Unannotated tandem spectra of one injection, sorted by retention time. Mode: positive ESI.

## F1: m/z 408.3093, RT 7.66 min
81.0187   100, 250.1780   92, 94.0265   50, 221.1746   39, 178.1201   22, 266.1737   20, 150.0888   18, 408.3120   15, 206.1519   15, 122.0575   14, 164.1051   14, 108.0422   12, 136.0735   12, 192.1363   10

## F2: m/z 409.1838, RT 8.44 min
172.1156   100, 116.0530   74, 204.0878   24, 89.0421   4, 128.1436   3, 130.0685   2, 109.1013   2, 118.0686   1, 81.0701   1, 87.9771   1

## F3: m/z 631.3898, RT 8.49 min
274.0867   100, 520.3593   82, 600.3522   60, 550.3704   55, 340.1330   39, 322.0536   38, 324.1386   28, 582.3401   18, 339.1255   16, 354.1494   16, 498.3381   12, 107.0489   10, 109.1016   9, 153.9877   9

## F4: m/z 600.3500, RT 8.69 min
550.3682   100, 300.1023   55, 274.0864   46, 340.1336   45, 288.1018   26, 107.0493   25, 354.1484   17, 339.1259   12, 322.0537   8, 328.1335   8, 324.1386   7, 234.0918   7, 326.1547   6, 248.1076   6

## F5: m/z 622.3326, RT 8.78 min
344.0356   100, 297.0766   76, 604.3205   14, 622.3305   10, 362.1143   4, 296.0686   3, 573.3555   3, 91.9047   2, 545.4692   2, 154.0808   2, 385.0598   2, 372.3268   2, 113.8753   2

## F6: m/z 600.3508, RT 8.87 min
274.0865   100, 520.3574   65, 550.3679   46, 340.1336   45, 322.0537   41, 324.1383   27, 600.3502   22, 300.1022   19, 107.0492   19, 339.1258   19, 354.1489   12, 338.1170   12, 582.3376   11, 246.0919   9

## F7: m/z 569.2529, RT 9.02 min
538.2344   100, 569.2531   39, 539.2424   13, 537.2264   6, 523.2094   1, 509.2303   1, 449.1346   1

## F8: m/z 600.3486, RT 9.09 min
274.0866   100, 322.0538   49, 484.3219   39, 550.3669   17, 354.1493   12, 288.1027   11, 107.0493   6, 246.0910   6, 353.1414   5, 275.0947   4, 260.1078   4, 340.1323   4, 109.1014   3, 273.1132   3

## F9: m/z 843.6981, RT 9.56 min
843.7055   100, 587.4668   18, 293.2104   12, 626.9125   7, 592.6939   7, 465.4936   6, 81.0703   6, 362.1154   6, 734.7438   6, 296.2133   6, 291.1977   6, 196.1634   6, 95.0855   6, 719.1089   5

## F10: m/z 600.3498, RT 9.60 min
550.3685   100, 300.1025   54, 340.1337   38, 274.0867   37, 288.1024   30, 107.0493   29, 354.1506   13, 339.1254   12, 248.1079   7, 328.1323   6, 322.0540   6, 234.0919   6, 326.1548   5, 342.1498   5

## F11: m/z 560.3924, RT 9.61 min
250.0691   100, 282.0950   51, 560.3917   22, 332.2716   6, 121.0318   4, 331.2670   4

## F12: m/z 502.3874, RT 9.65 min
192.0634   100, 224.0898   68, 502.3869   19, 91.9034   2, 252.8773   1, 184.8888   1

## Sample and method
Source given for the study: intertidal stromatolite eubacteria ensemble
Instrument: Q Exactive
Preparation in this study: Stromatolite extracts and Combiflash C18 fractions analysed by LC-MS/MS on a Q Exactive.
Sample: setting: intertidal pool
Study: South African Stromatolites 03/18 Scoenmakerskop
